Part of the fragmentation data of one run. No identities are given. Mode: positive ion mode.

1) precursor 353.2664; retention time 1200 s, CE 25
# m/z|интенсивность
103.1317|1.000
353.2643|0.695
102.1282|0.637
90.9775|0.403
80.9486|0.358
204.9784|0.209
86.9448|0.185

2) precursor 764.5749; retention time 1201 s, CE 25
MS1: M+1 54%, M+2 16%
# m/z|интенсивность
102.1283|1.000
583.2289|0.015
167.9469|0.014
429.2657|0.013
79.9007|0.012

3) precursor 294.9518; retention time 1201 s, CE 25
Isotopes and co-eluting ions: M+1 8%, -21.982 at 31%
# m/z|интенсивность
294.9525|1.000
277.2138|0.283
137.0954|0.127
83.9176|0.102

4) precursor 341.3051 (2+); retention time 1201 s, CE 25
# m/z|интенсивность
95.0864|1.000
97.4834|0.917
341.3042|0.917
115.2328|0.666
447.1736|0.659
313.3003|0.598
205.2415|0.580
141.3007|0.548
311.1808|0.537

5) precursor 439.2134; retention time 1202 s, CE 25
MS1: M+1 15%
# m/z|интенсивность
102.1282|1.000
88.1127|0.391
410.1191|0.029
239.1507|0.028

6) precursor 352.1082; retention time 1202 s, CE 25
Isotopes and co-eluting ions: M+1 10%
# m/z|интенсивность
102.1283|1.000
97.4794|0.071
97.4862|0.053
223.4414|0.027
198.7585|0.027
110.5987|0.026
195.9418|0.025
181.6556|0.024
196.6418|0.022
108.4365|0.022
118.1753|0.020

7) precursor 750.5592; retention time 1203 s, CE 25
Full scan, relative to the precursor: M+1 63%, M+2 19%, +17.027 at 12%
# m/z|интенсивность
88.1127|1.000
389.8779|0.038
283.8918|0.033
354.8374|0.031

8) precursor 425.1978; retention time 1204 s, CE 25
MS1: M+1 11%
# m/z|интенсивность
88.1127|1.000
102.1286|0.332
97.4840|0.237
351.1644|0.170

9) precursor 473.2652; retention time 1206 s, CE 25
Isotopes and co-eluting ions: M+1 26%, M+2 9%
# m/z|интенсивность
378.9467|1.000
268.2371|0.872
203.1111|0.830
244.7792|0.812
194.0956|0.810
194.0786|0.809

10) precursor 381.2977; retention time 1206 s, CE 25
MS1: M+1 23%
# m/z|интенсивность
381.2982|1.000
151.9073|0.154
149.9408|0.136
359.1609|0.130

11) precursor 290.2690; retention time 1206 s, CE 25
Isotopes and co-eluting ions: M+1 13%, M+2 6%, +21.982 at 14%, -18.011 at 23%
# m/z|интенсивность
290.2675|1.000
242.2476|0.162
122.0812|0.087
170.8552|0.049
151.9021|0.041
157.8849|0.041

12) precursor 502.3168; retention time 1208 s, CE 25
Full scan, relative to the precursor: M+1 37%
# m/z|интенсивность
88.1128|1.000
244.1341|0.150
196.0046|0.132
307.7746|0.123
329.7410|0.116
258.9212|0.115

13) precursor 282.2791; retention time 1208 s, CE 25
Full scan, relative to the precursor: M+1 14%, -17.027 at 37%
# m/z|интенсивность
282.2777|1.000
80.9485|0.285
247.2422|0.217
241.9873|0.212
97.1014|0.162
265.2522|0.158
75.9557|0.129
230.2190|0.126
95.0865|0.119
124.0226|0.116
104.0221|0.110

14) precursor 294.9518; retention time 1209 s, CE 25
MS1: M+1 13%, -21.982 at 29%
# m/z|интенсивность
294.9520|1.000
277.2152|0.098
197.7900|0.085
196.2203|0.079

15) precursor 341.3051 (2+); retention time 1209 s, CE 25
# m/z|интенсивность
97.4824|1.000
95.0865|0.788
594.9269|0.604
299.2574|0.600
178.1722|0.531
629.0616|0.521
212.9420|0.519
265.9195|0.510
383.9580|0.495
675.4116|0.490
505.7355|0.454
83.0861|0.449
358.1945|0.446
127.1113|0.440
173.8748|0.436
201.6686|0.422
140.2332|0.410
108.2374|0.394
128.1094|0.375

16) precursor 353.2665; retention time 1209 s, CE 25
# m/z|интенсивность
103.1315|1.000
353.2670|0.497
102.1281|0.451
80.9487|0.244
158.9648|0.183
90.9771|0.177
103.1259|0.168
344.3552|0.141
85.1189|0.122

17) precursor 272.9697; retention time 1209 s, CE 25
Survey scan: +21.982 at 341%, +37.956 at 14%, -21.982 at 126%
# m/z|интенсивность
97.4837|1.000
272.9697|0.517
112.6391|0.297
117.7717|0.269
78.6998|0.268
143.4960|0.265

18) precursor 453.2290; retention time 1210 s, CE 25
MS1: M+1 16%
# m/z|интенсивность
102.1283|1.000

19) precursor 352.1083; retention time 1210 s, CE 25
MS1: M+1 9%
# m/z|интенсивность
102.1283|1.000
97.4818|0.034

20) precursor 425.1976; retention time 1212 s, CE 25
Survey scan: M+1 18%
# m/z|интенсивность
88.1128|1.000
102.1284|0.297
326.3997|0.079
236.0469|0.063

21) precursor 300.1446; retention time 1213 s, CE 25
# m/z|интенсивность
300.1445|1.000
97.4796|0.053
83.7582|0.047
89.9354|0.043
79.7983|0.042
173.3055|0.041

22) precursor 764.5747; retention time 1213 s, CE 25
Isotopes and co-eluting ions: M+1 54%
# m/z|интенсивность
102.1283|1.000
412.9199|0.012
697.6658|0.011
422.2090|0.011

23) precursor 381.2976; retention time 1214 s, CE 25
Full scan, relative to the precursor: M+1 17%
# m/z|интенсивность
381.2968|1.000
221.8551|0.214
176.8876|0.188
129.0761|0.188

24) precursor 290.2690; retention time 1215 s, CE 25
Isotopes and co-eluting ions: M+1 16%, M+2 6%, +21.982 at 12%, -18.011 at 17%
# m/z|интенсивность
290.2676|1.000
242.2481|0.151
122.0817|0.104
228.2337|0.044
127.8733|0.039

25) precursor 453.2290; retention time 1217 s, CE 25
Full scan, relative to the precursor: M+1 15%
# m/z|интенсивность
102.1282|1.000

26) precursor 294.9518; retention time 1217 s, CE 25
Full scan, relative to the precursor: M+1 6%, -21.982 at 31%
# m/z|интенсивность
294.9518|1.000
277.2166|0.087
89.9411|0.043

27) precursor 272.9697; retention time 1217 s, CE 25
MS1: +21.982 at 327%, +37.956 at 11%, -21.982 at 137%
# m/z|интенсивность
272.9696|1.000
97.4801|0.648
245.9949|0.345
97.4855|0.338
135.6223|0.316
126.9972|0.311

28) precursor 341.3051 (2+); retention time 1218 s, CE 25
# m/z|интенсивность
341.3063|1.000
97.4842|0.787
299.2583|0.779
95.0859|0.708
592.3385|0.470
547.1638|0.459
133.6488|0.444
190.9287|0.441
101.9191|0.438
175.5052|0.423
343.2170|0.418
244.7591|0.410
170.1891|0.388
193.1381|0.379
112.6971|0.377
78.3079|0.361

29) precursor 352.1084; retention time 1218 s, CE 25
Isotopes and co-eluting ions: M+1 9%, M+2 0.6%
# m/z|интенсивность
102.1283|1.000

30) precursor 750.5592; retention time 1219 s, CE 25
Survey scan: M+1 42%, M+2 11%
# m/z|интенсивность
88.1128|1.000
216.9229|0.039
575.3215|0.030
621.6468|0.028
566.7341|0.026
325.9460|0.023
81.9151|0.023

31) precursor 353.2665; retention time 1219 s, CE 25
# m/z|интенсивность
103.1314|1.000
102.1282|0.701
353.2644|0.680
90.9770|0.189
240.8452|0.158

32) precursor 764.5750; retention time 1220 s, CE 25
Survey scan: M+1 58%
# m/z|интенсивность
102.1283|1.000
500.3947|0.015
527.2635|0.013
272.7174|0.012
335.9203|0.011
295.1422|0.010

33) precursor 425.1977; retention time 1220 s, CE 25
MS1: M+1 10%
# m/z|интенсивность
88.1127|1.000
102.1283|0.397
97.4813|0.089
167.6123|0.055
320.5395|0.050
135.9674|0.048
124.3648|0.048

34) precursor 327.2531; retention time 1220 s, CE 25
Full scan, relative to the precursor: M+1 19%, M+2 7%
# m/z|интенсивность
327.2517|1.000
89.0604|0.631
127.1119|0.561
133.0863|0.416
95.0860|0.349
81.0706|0.296
109.1016|0.244
311.9078|0.229
317.9167|0.198
177.8805|0.193
143.8700|0.185
251.9114|0.179
99.0632|0.179
111.1350|0.165

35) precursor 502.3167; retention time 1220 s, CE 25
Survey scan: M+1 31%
# m/z|интенсивность
88.1127|1.000
355.8286|0.124
183.8017|0.120
90.9773|0.115
223.1113|0.103
87.9976|0.100

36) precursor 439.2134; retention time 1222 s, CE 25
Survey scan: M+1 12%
# m/z|интенсивность
102.1282|1.000
88.1127|0.422

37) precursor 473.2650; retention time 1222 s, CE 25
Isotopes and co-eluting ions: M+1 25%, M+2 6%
# m/z|интенсивность
97.4797|1.000
97.4850|0.833
451.4205|0.699
159.6601|0.668
307.9583|0.647
203.6605|0.622
235.4296|0.622
133.4586|0.601
140.7464|0.591
227.9810|0.578

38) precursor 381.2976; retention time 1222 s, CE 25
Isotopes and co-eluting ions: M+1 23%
# m/z|интенсивность
381.2969|1.000
190.1287|0.143
109.9021|0.136
196.0529|0.129

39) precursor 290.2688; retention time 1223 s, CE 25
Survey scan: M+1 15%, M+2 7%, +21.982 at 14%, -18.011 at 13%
# m/z|интенсивность
290.2674|1.000
242.2484|0.100
207.2291|0.046
249.9104|0.043
228.8660|0.043

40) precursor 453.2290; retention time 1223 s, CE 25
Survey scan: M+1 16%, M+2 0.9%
# m/z|интенсивность
102.1283|1.000

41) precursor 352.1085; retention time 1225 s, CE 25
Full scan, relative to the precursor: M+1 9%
# m/z|интенсивность
102.1282|1.000

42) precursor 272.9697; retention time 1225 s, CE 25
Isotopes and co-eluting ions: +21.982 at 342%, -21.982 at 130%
# m/z|интенсивность
272.9691|1.000
140.9378|0.633
120.0669|0.507

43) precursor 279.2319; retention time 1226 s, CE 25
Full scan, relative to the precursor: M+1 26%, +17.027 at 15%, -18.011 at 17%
# m/z|интенсивность
279.2311|1.000
121.1019|0.319
95.0859|0.266
81.0706|0.260
261.2216|0.257
149.0233|0.233
93.0704|0.215
107.0861|0.183
243.2105|0.179
109.1020|0.177
80.9484|0.166
119.0860|0.159
123.1172|0.140
159.1173|0.139
141.1275|0.127
83.0865|0.104
133.1014|0.104
97.0651|0.097
150.1090|0.097
90.9773|0.097
91.0556|0.088
177.9318|0.083

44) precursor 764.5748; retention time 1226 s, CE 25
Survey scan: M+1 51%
# m/z|интенсивность
102.1283|1.000
168.2025|0.015
185.1418|0.014
196.2222|0.013
138.9460|0.012

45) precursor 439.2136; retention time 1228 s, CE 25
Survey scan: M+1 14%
# m/z|интенсивность
102.1283|1.000
88.1127|0.413
223.8623|0.015

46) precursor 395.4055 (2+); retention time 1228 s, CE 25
# m/z|интенсивность
395.4057|1.000
386.8922|0.939
387.3933|0.233
337.8499|0.107
351.8654|0.090
360.3790|0.052
522.5981|0.051
732.7483|0.045
97.4826|0.040
338.3517|0.029
358.3625|0.028
123.0921|0.023
715.7135|0.018
565.6389|0.017
372.8753|0.017
360.8795|0.013
194.1297|0.011
260.7498|0.010
352.3687|0.010
75.0921|0.010
168.1134|0.010
207.1604|0.010

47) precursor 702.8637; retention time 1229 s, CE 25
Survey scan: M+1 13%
# m/z|интенсивность
226.9515|1.000
362.9261|0.181
158.9642|0.171
90.9773|0.094
580.1869|0.081
430.9125|0.051
294.9391|0.045
133.0855|0.035
89.0602|0.031
226.9286|0.029
84.9246|0.024
140.1431|0.023

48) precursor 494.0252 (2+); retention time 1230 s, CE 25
# m/z|интенсивность
282.3157|1.000
472.5042|0.937
705.7349|0.451
327.3725|0.326
97.4811|0.294
353.3701|0.285
660.6747|0.220
473.0016|0.202
565.6390|0.195
706.7365|0.188
141.1023|0.184
494.0237|0.172
456.9815|0.129
310.3460|0.127
485.5068|0.123
457.4883|0.095
331.8487|0.092
522.5937|0.091
353.8712|0.088
184.1442|0.077
662.6879|0.075
153.9094|0.069

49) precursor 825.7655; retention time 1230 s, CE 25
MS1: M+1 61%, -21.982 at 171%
# m/z|интенсивность
825.7658|1.000
206.0719|0.034
140.1437|0.025
226.9533|0.018
234.1035|0.014
263.0920|0.012
559.5009|0.011
518.3227|0.009
709.2278|0.009
230.2552|0.009
409.0169|0.008
454.4693|0.008
152.8485|0.007

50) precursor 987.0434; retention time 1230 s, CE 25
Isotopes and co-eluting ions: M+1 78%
# m/z|интенсивность
987.0474|1.000
660.6772|0.930
705.7330|0.600
327.3732|0.462
565.6375|0.296
226.9514|0.172
141.1024|0.168
912.9519|0.104
322.3471|0.094
422.4093|0.089
522.5982|0.087
139.0870|0.085
90.9772|0.084
662.6896|0.081
404.3994|0.068
969.0510|0.067
687.7240|0.058
184.1445|0.055
548.6149|0.053
255.7539|0.049
82.0003|0.044

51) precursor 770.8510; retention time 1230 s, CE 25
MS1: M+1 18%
# m/z|интенсивность
226.9515|1.000
362.9257|0.226
158.9644|0.105
430.9158|0.093
90.9774|0.051
294.9401|0.049
467.4662|0.044
127.1233|0.040
226.9746|0.034
486.0114|0.021
84.0813|0.021
277.1327|0.021
495.8815|0.021
226.9285|0.018
251.1209|0.017

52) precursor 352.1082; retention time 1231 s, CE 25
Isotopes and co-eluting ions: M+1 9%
# m/z|интенсивность
102.1283|1.000
328.0166|0.011
80.9482|0.010

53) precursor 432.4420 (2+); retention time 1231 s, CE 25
# m/z|интенсивность
432.4424|1.000
423.9289|0.220
424.4317|0.084
97.4813|0.070
337.8491|0.059
733.7246|0.051
145.1338|0.045
404.4097|0.045
789.7925|0.041
395.4031|0.033
719.7538|0.030
522.5919|0.028
367.3684|0.027
75.0922|0.025
89.0718|0.023
360.3777|0.023
141.1028|0.022
395.8997|0.021
242.1863|0.021
565.6398|0.019
197.1643|0.017
338.3527|0.017

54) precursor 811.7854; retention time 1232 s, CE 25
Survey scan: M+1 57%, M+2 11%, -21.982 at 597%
# m/z|интенсивность
811.7856|1.000
202.9509|0.014
206.0718|0.011
263.0942|0.006
290.1963|0.005
226.9519|0.005

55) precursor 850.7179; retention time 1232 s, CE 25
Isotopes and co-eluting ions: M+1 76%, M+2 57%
# m/z|интенсивность
259.0980|1.000
316.1197|0.792
220.0868|0.680
850.7088|0.294
275.0927|0.163
202.0403|0.152
260.1054|0.110
226.9517|0.100
273.0766|0.076
597.4263|0.075
314.1019|0.062
158.9634|0.061
178.0529|0.057
264.7172|0.053
449.9893|0.051
118.9371|0.050
341.9961|0.049

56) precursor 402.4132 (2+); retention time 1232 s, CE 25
# m/z|интенсивность
402.4133|1.000
580.1689|0.161
97.4808|0.099
85.0766|0.089
136.1455|0.065
141.1438|0.063
127.5651|0.058
337.7097|0.057
286.2049|0.053
358.9799|0.053
358.8563|0.049

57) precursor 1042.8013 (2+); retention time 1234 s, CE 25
# m/z|интенсивность
226.9515|1.000
362.9261|0.976
430.9135|0.912
498.9013|0.416
566.8876|0.321
294.9400|0.173
702.8546|0.120
158.9640|0.117
97.4796|0.110
634.8753|0.104
97.4860|0.091
90.9775|0.081
787.1156|0.056
110.5269|0.055
124.1944|0.048
162.6221|0.047
91.3613|0.047
166.1930|0.046
81.6542|0.043

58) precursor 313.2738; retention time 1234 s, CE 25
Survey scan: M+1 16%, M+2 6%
# m/z|интенсивность
313.2730|1.000
95.0861|0.554
83.0857|0.545
111.9720|0.471
243.2820|0.388
172.9411|0.365

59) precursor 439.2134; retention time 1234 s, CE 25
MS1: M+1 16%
# m/z|интенсивность
102.1283|1.000
88.1128|0.432
394.4805|0.025

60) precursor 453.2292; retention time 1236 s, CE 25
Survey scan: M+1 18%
# m/z|интенсивность
102.1283|1.000
97.4793|0.023
97.4853|0.020
112.1959|0.012
121.3591|0.012
123.2469|0.010

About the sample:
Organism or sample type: Homo sapiens
Acquired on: Thermo Q Exactive Orbitrap
This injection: blank or medium control
Strain: RCC4
Extract: methanol-chloroform lipid extraction
Medium: DMEM with 10% fetal bovine serum
Method: positive ion mode
Genotype: control shRNA (shNC)
Material: renal cancer cells
Data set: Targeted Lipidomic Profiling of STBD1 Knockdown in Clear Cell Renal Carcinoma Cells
